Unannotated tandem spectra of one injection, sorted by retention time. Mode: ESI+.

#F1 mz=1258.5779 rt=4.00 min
> 643.257; 100%
> 572.218; 57%
> 756.342; 55%
> 855.407; 41%
> 644.265; 28%
> 757.344; 26%
> 501.185; 24%
> 573.218; 17%
> 856.411; 14%
> 388.095; 11%
> 954.483; 9%
> 857.422; 8%
> 758.364; 7%
> 502.183; 7%

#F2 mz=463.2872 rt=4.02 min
> 463.286; 100%
> 203.071; 69%
> 288.159; 53%
> 289.161; 13%
> 137.060; 8%
> 204.074; 7%
> 112.075; 3%
> 461.267; 3%
> 330.170; 3%
> 239.126; 3%
> 175.077; 2%
> 288.097; 2%
> 150.087; 2%
> 151.101; 2%

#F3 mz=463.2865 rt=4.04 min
> 203.069; 100%
> 463.287; 81%
> 288.159; 69%
> 289.161; 15%
> 204.072; 15%
> 137.060; 13%
> 112.075; 5%
> 175.075; 5%
> 343.196; 2%
> 143.046; 2%
> 160.051; 2%
> 171.047; 2%
> 223.111; 2%
> 130.085; 2%

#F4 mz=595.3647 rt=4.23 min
> 595.364; 100%
> 593.341; 9%
> 470.264; 7%
> 345.189; 5%
> 414.952; 5%
> 293.982; 5%
> 175.032; 5%

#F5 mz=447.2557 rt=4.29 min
> 447.255; 100%
> 387.231; 26%
> 388.235; 12%
> 299.141; 4%
> 307.106; 4%
> 185.998; 4%

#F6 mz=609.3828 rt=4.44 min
> 609.381; 100%
> 180.101; 13%
> 303.163; 4%
> 544.656; 3%

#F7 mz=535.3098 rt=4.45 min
> 535.311; 100%
> 475.294; 16%
> 476.293; 8%
> 375.196; 5%
> 105.036; 5%
> 462.271; 5%
> 246.973; 5%
> 219.103; 4%
> 417.252; 4%

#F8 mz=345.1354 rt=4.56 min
> 201.045; 100%
> 166.077; 56%
> 203.044; 27%
> 167.080; 19%
> 165.068; 15%
> 202.051; 9%
> 275.086; 8%
> 219.022; 6%
> 193.080; 5%
> 182.995; 5%
> 163.110; 4%
> 202.975; 4%
> 124.988; 4%
> 141.064; 4%

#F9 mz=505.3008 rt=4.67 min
> 505.298; 100%
> 445.274; 17%
> 405.227; 4%
> 387.220; 4%
> 295.839; 3%

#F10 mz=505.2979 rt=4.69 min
> 505.299; 100%
> 445.280; 22%
> 402.228; 5%

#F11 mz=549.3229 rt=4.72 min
> 549.324; 100%
> 489.304; 16%
> 431.259; 6%
> 490.308; 5%
> 312.136; 4%

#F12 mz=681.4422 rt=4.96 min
> 681.438; 100%
> 299.139; 26%
> 622.024; 17%
> 207.111; 15%
> 429.162; 11%
> 300.150; 9%
> 679.404; 6%
> 409.157; 6%
> 168.080; 6%
> 162.093; 5%
> 364.218; 5%
> 493.195; 5%
> 345.132; 5%
> 272.141; 4%

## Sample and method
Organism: Homo sapiens
Acquired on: maXis
This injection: material: plasma
Title: S aureus infection biomarkers
Keywords: GNPS, Metabolomics, plasma, human
MassIVE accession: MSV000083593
